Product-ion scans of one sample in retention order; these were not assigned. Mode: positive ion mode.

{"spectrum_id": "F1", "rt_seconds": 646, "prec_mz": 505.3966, "mz": [55.978, 90.983, 100.121, 128.071, 134.024, 135.009, 136.001, 165.924, 167.003, 170.061, 177.061, 184.887, 185.895, 198.995, 210.070, 226.252, 230.989, 242.841, 256.294, 263.130, 270.285, 297.230, 297.299, 312.006, 320.889, 368.351, 372.176, 378.914, 410.096, 471.792, 492.476, 502.345, 503.317, 503.357, 503.388, 505.397], "ab": [87, 75, 52, 53, 42, 83, 58, 47, 48, 57, 78, 81, 55, 76, 63, 59, 66, 41, 48, 63, 81, 46, 65, 48, 46, 60, 43, 100, 41, 39, 51, 48, 66, 54, 46, 77]}

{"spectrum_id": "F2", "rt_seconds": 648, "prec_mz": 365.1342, "mz": [90.976, 97.103, 104.005, 114.091, 116.050, 160.036, 162.046, 202.145, 202.168, 215.093, 226.946, 241.128, 262.041, 268.109, 305.206], "ab": [92, 83, 61, 85, 70, 76, 100, 42, 70, 62, 67, 92, 59, 94, 94]}

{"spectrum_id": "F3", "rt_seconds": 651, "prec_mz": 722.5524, "mz": [87.041, 97.099, 104.108, 120.968, 163.000, 175.128, 184.073, 185.075, 189.017, 203.178, 217.112, 237.111, 241.190, 252.871, 277.112, 279.128, 285.235, 291.932, 312.045, 326.267, 343.059, 345.941, 361.271, 361.841, 364.257, 405.864, 410.048, 505.880, 542.786, 544.501, 661.446, 666.472, 679.447, 697.074, 720.552, 722.551], "ab": [11, 12, 9, 10, 11, 12, 48, 12, 12, 9, 11, 12, 10, 10, 9, 12, 12, 12, 13, 12, 9, 11, 9, 10, 10, 9, 9, 9, 9, 12, 10, 12, 9, 11, 10, 100]}

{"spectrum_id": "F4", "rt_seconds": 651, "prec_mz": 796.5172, "mz": [81.073, 112.053, 164.008, 176.985, 184.073, 185.074, 195.005, 208.888, 256.825, 258.251, 311.111, 348.942, 372.963, 405.396, 412.992, 455.238, 460.982, 489.226, 528.835, 531.311, 541.032, 551.803, 589.556, 595.474, 608.301, 623.048, 650.491, 671.558, 681.381, 725.881, 738.538, 753.490, 771.489, 793.516, 794.612, 796.515], "ab": [16, 17, 12, 13, 100, 29, 17, 22, 14, 14, 18, 17, 14, 13, 20, 16, 15, 13, 14, 17, 13, 13, 14, 13, 13, 13, 14, 16, 15, 13, 17, 14, 13, 13, 18, 27]}

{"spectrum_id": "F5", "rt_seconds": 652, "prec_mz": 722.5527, "mz": [124.997, 135.846, 140.145, 165.923, 176.081, 184.072, 185.077, 189.810, 216.923, 227.203, 242.039, 254.286, 255.053, 274.234, 279.263, 283.264, 289.251, 302.168, 304.987, 323.868, 369.351, 386.157, 410.768, 411.961, 511.277, 536.712, 544.486, 547.203, 567.321, 568.338, 623.484, 658.122, 662.449, 686.469, 703.596, 722.550], "ab": [8, 9, 10, 11, 8, 26, 14, 10, 16, 9, 10, 10, 11, 10, 14, 9, 8, 10, 9, 10, 8, 8, 10, 9, 10, 11, 9, 8, 10, 9, 8, 10, 8, 9, 9, 100]}

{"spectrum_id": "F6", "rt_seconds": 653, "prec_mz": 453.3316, "mz": [80.944, 82.941, 90.977, 103.127, 137.060, 138.914, 151.008, 157.074, 162.064, 162.996, 167.108, 167.921, 168.034, 174.116, 176.107, 184.880, 187.036, 188.042, 189.041, 196.992, 200.872, 202.903, 206.047, 226.212, 226.246, 228.061, 242.943, 250.980, 281.133, 314.877, 332.083, 393.155, 408.241, 423.962, 437.319, 453.333], "ab": [5, 10, 11, 9, 7, 5, 8, 10, 6, 9, 8, 9, 7, 7, 8, 8, 100, 8, 6, 11, 7, 5, 8, 10, 8, 7, 11, 7, 8, 8, 8, 7, 7, 5, 8, 15]}

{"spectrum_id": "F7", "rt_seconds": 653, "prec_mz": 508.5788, "mz": [80.948, 87.974, 123.117, 134.012, 146.872, 147.115, 148.030, 162.994, 176.062, 184.887, 185.884, 189.016, 202.909, 205.007, 216.919, 226.966, 254.285, 256.302, 270.319, 272.219, 281.083, 282.314, 283.287, 303.195, 336.160, 361.008, 382.326, 383.041, 393.259, 469.330, 469.376, 496.573, 498.222, 505.338, 506.263, 508.578], "ab": [5, 6, 4, 4, 4, 6, 4, 4, 4, 12, 4, 5, 4, 5, 4, 6, 4, 4, 6, 6, 5, 5, 6, 6, 6, 5, 6, 5, 8, 6, 5, 5, 5, 5, 4, 100]}

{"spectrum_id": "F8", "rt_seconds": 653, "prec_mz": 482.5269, "mz": [116.104, 139.050, 140.062, 142.940, 147.014, 163.002, 176.062, 184.892, 195.972, 204.819, 204.918, 213.010, 226.255, 230.251, 234.028, 242.846, 244.933, 254.281, 255.285, 256.299, 258.279, 259.284, 269.305, 282.320, 285.127, 311.356, 315.025, 328.114, 337.097, 377.938, 408.916, 464.511, 465.524, 475.156, 479.852, 482.523], "ab": [12, 12, 10, 11, 9, 12, 10, 9, 9, 9, 14, 11, 12, 16, 18, 12, 13, 19, 13, 10, 12, 14, 11, 11, 11, 9, 10, 12, 11, 14, 12, 33, 12, 11, 9, 100]}

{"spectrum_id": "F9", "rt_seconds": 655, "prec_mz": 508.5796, "mz": [91.057, 123.082, 133.087, 142.938, 175.001, 175.146, 175.947, 176.062, 186.880, 189.020, 190.018, 196.897, 200.858, 223.141, 244.256, 254.284, 255.006, 255.228, 255.285, 256.262, 256.292, 270.316, 282.314, 284.299, 309.284, 361.183, 389.920, 414.483, 415.852, 471.330, 472.340, 474.498, 492.542, 503.584, 506.416, 508.580], "ab": [6, 6, 6, 12, 6, 5, 7, 8, 5, 6, 7, 6, 6, 5, 6, 6, 6, 5, 6, 12, 8, 9, 5, 5, 5, 5, 6, 5, 6, 6, 6, 5, 5, 6, 5, 100]}

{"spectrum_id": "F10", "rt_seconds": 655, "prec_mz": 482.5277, "mz": [83.083, 87.976, 90.977, 111.119, 124.085, 131.088, 135.064, 148.941, 166.036, 168.040, 174.938, 184.891, 184.912, 185.887, 195.113, 230.243, 231.040, 237.116, 240.270, 242.860, 254.281, 255.060, 255.292, 257.083, 258.283, 263.226, 269.305, 287.044, 309.129, 323.057, 337.098, 367.203, 464.519, 465.531, 480.297, 482.526], "ab": [9, 9, 13, 11, 9, 10, 10, 12, 10, 9, 10, 9, 11, 9, 12, 11, 10, 12, 10, 13, 37, 12, 9, 10, 21, 10, 9, 10, 11, 11, 11, 9, 28, 9, 9, 100]}

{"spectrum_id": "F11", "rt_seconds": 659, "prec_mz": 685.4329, "mz": [88.045, 116.070, 157.117, 177.056, 177.111, 195.975, 205.884, 210.110, 216.925, 222.873, 226.954, 243.889, 250.175, 251.201, 265.246, 266.049, 283.261, 288.936, 299.063, 306.879, 349.202, 355.962, 361.092, 371.156, 375.874, 391.082, 425.252, 452.891, 464.951, 499.221, 553.335, 643.361, 681.562, 682.449, 683.171, 685.434], "ab": [9, 7, 9, 8, 8, 9, 7, 11, 8, 8, 8, 10, 11, 8, 7, 8, 7, 7, 8, 10, 9, 7, 9, 8, 10, 8, 7, 9, 8, 8, 8, 7, 7, 8, 7, 100]}

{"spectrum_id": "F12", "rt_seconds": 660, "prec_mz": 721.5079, "mz": [95.103, 147.011, 162.142, 164.007, 171.115, 175.146, 177.119, 178.901, 184.073, 206.893, 216.921, 218.917, 227.953, 230.131, 232.902, 233.032, 239.928, 243.936, 255.886, 256.818, 269.214, 293.162, 317.929, 335.097, 344.788, 352.225, 420.780, 450.280, 471.256, 520.261, 527.513, 561.513, 579.463, 595.507, 597.012, 719.450], "ab": [14, 12, 13, 17, 17, 16, 14, 16, 100, 20, 24, 12, 13, 19, 12, 13, 13, 13, 13, 16, 12, 14, 12, 14, 15, 13, 15, 14, 13, 14, 12, 14, 14, 13, 12, 12]}

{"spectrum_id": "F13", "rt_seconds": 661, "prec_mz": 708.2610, "mz": [90.979, 158.961, 184.073, 184.140, 233.020, 239.972, 244.228, 244.946, 251.135, 268.099, 269.126, 270.713, 303.971, 328.745, 337.105, 337.193, 344.869, 404.463, 412.854, 438.488, 452.367, 475.287, 478.017, 496.179, 563.345, 608.385, 644.518, 663.455, 664.449, 667.239, 668.236, 669.235, 670.239, 685.250, 704.565, 708.260], "ab": [10, 9, 10, 9, 9, 13, 9, 10, 8, 8, 9, 10, 9, 15, 9, 9, 8, 8, 8, 9, 11, 8, 8, 14, 11, 9, 10, 32, 27, 100, 57, 54, 17, 20, 10, 61]}

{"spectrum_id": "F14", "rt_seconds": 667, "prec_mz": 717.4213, "mz": [90.979, 124.018, 127.020, 139.102, 142.961, 151.150, 175.027, 184.074, 187.076, 193.158, 194.159, 206.889, 218.917, 226.946, 227.953, 283.264, 302.797, 312.037, 337.105, 369.893, 371.934, 422.212, 441.209, 442.204, 475.126, 497.144, 497.277, 497.332, 498.281, 539.510, 575.535, 578.505, 578.544, 645.540, 659.499, 717.426], "ab": [14, 12, 15, 12, 16, 16, 11, 39, 12, 12, 21, 12, 12, 12, 12, 11, 11, 14, 12, 11, 10, 10, 16, 13, 13, 14, 100, 14, 32, 11, 11, 20, 21, 16, 13, 13]}

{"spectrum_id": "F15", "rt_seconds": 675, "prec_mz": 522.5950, "mz": [80.950, 81.109, 90.974, 97.068, 98.919, 100.081, 104.021, 147.012, 158.961, 162.994, 176.068, 177.164, 184.889, 190.019, 191.020, 195.967, 200.861, 205.078, 208.919, 213.016, 220.104, 227.968, 230.131, 233.028, 297.014, 316.053, 320.980, 328.281, 338.955, 345.763, 381.328, 383.042, 519.350, 520.568, 520.683, 522.593], "ab": [13, 15, 25, 20, 11, 13, 15, 11, 12, 11, 10, 17, 14, 28, 13, 13, 13, 12, 12, 15, 10, 11, 14, 11, 19, 13, 14, 12, 14, 13, 21, 15, 10, 10, 12, 100]}

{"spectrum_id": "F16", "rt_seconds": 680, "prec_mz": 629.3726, "mz": [48.944, 76.914, 137.102, 148.009, 152.006, 158.960, 166.090, 177.109, 189.028, 194.076, 206.893, 212.037, 216.927, 230.991, 233.023, 248.248, 263.036, 266.030, 295.884, 298.018, 319.011, 344.035, 357.211, 369.836, 387.017, 394.174, 415.244, 465.229, 474.857, 497.264, 498.253, 500.154, 507.414, 553.326, 585.628, 629.371], "ab": [7, 5, 6, 6, 7, 6, 7, 5, 5, 8, 10, 5, 7, 7, 6, 5, 5, 7, 6, 5, 7, 5, 6, 7, 6, 5, 6, 5, 5, 5, 5, 5, 5, 6, 7, 100]}

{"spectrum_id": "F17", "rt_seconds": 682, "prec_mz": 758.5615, "mz": [86.096, 87.978, 98.980, 99.914, 146.980, 146.999, 147.120, 150.098, 151.088, 158.965, 184.072, 184.890, 185.073, 196.875, 200.950, 210.081, 252.030, 255.236, 256.812, 259.239, 291.985, 300.970, 322.342, 352.325, 394.123, 396.340, 410.755, 415.045, 444.796, 488.029, 496.457, 550.481, 558.525, 642.851, 643.526, 756.540], "ab": [15, 7, 8, 6, 9, 6, 7, 9, 6, 7, 100, 6, 11, 9, 8, 7, 8, 7, 7, 7, 7, 8, 7, 6, 6, 7, 6, 7, 7, 8, 8, 8, 10, 6, 7, 6]}

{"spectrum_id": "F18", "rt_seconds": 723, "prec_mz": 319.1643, "mz": [94.071, 107.060, 108.080, 128.060, 144.984, 149.094, 151.118, 157.933, 183.951, 213.113, 213.138, 214.117, 222.090, 225.110, 227.938, 236.107, 237.113, 238.106, 258.136, 261.108, 262.108, 270.127, 273.096, 277.128, 278.130, 296.226, 302.142, 317.149, 319.162], "ab": [16, 15, 18, 12, 17, 12, 6, 19, 6, 22, 11, 14, 7, 15, 10, 12, 11, 22, 15, 18, 10, 11, 9, 10, 10, 12, 17, 11, 100]}

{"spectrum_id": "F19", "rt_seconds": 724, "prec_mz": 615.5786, "mz": [62.995, 90.978, 147.018, 162.047, 163.002, 175.957, 176.063, 181.118, 189.030, 208.893, 216.923, 218.923, 233.029, 243.988, 253.098, 255.038, 256.834, 281.300, 283.181, 283.840, 288.075, 291.154, 295.898, 301.305, 310.326, 317.082, 336.806, 343.026, 348.994, 370.819, 381.914, 553.728, 599.419, 613.354, 613.602, 615.570], "ab": [14, 15, 14, 14, 12, 15, 13, 13, 15, 27, 47, 14, 12, 14, 12, 17, 15, 12, 17, 14, 12, 12, 13, 12, 16, 19, 15, 12, 12, 13, 14, 12, 15, 15, 16, 100]}

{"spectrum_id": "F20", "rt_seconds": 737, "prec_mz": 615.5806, "mz": [73.048, 167.055, 176.065, 190.019, 195.972, 208.910, 216.924, 218.015, 239.093, 241.091, 261.047, 267.995, 268.999, 283.063, 286.007, 287.015, 299.059, 300.059, 300.164, 303.074, 344.773, 346.961, 350.961, 355.079, 356.073, 357.064, 357.106, 358.113, 379.393, 404.963, 418.056, 421.001, 421.994, 462.998, 499.337, 615.582], "ab": [12, 15, 11, 13, 14, 18, 23, 12, 17, 18, 14, 12, 13, 14, 12, 15, 22, 18, 14, 11, 12, 13, 13, 28, 16, 37, 12, 12, 13, 12, 11, 14, 11, 13, 13, 100]}

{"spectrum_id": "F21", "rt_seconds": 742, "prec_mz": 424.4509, "mz": [87.978, 102.088, 104.999, 116.113, 124.087, 124.134, 125.970, 127.124, 138.096, 144.836, 147.016, 158.964, 162.994, 164.924, 172.173, 176.060, 184.888, 184.983, 185.890, 196.864, 198.989, 200.197, 215.215, 218.153, 218.917, 228.234, 233.075, 256.261, 274.810, 299.115, 311.297, 312.336, 319.157, 357.144, 420.784, 424.450], "ab": [13, 11, 12, 11, 11, 7, 11, 14, 9, 14, 10, 10, 10, 11, 9, 10, 12, 10, 8, 6, 9, 24, 10, 11, 7, 14, 8, 10, 6, 11, 9, 11, 7, 7, 10, 100]}

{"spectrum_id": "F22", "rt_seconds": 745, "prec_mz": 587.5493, "mz": [80.944, 104.011, 132.986, 134.013, 135.005, 148.009, 158.974, 168.889, 177.114, 191.015, 194.237, 196.864, 206.904, 210.047, 216.920, 217.089, 226.948, 236.988, 238.991, 241.218, 243.861, 255.241, 256.230, 258.897, 263.959, 283.264, 290.856, 311.157, 314.867, 387.878, 415.006, 459.319, 474.256, 475.187, 519.495, 587.547], "ab": [8, 6, 10, 6, 10, 8, 7, 11, 7, 8, 6, 8, 8, 9, 7, 6, 8, 7, 8, 8, 6, 6, 9, 6, 8, 7, 7, 7, 6, 7, 7, 6, 6, 6, 6, 100]}

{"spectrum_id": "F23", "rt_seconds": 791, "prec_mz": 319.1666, "mz": [94.108, 97.067, 107.066, 137.098, 144.083, 151.086, 173.108, 184.887, 185.053, 185.892, 191.097, 192.127, 197.087, 200.121, 201.877, 205.166, 212.112, 213.113, 214.105, 215.096, 236.106, 237.112, 238.114, 239.113, 251.135, 257.108, 260.152, 261.111, 264.125, 277.128, 278.138, 278.178, 279.129, 296.107, 302.144, 319.165], "ab": [12, 10, 18, 10, 14, 12, 11, 21, 10, 10, 13, 14, 12, 11, 11, 13, 11, 65, 13, 10, 11, 21, 17, 19, 14, 10, 13, 18, 25, 10, 28, 10, 10, 14, 22, 100]}

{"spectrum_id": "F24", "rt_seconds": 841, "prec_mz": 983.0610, "mz": [83.018, 85.031, 145.051, 147.002, 207.966, 213.074, 351.222, 554.889, 620.628, 643.996, 656.797, 660.547, 690.940, 701.699, 716.505, 740.769, 740.877, 754.704, 760.731, 774.528, 796.585, 803.974, 810.917, 820.051, 844.313, 849.514, 894.713, 907.627, 922.005, 922.160, 923.008, 926.475, 945.009], "ab": [7, 10, 10, 7, 5, 7, 6, 7, 6, 8, 4, 5, 9, 9, 7, 6, 6, 5, 7, 10, 7, 5, 8, 9, 8, 6, 10, 6, 100, 5, 28, 7, 5]}

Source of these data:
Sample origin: Homo sapiens
Instrument: maXis
Study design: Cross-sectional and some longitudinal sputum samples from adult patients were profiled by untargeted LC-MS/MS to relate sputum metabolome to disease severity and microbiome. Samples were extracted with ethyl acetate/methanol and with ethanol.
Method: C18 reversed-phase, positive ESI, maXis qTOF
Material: sputum
Title: Cross Sectional CF Sputum Samples
Tags: cystic fibrosis, sputum
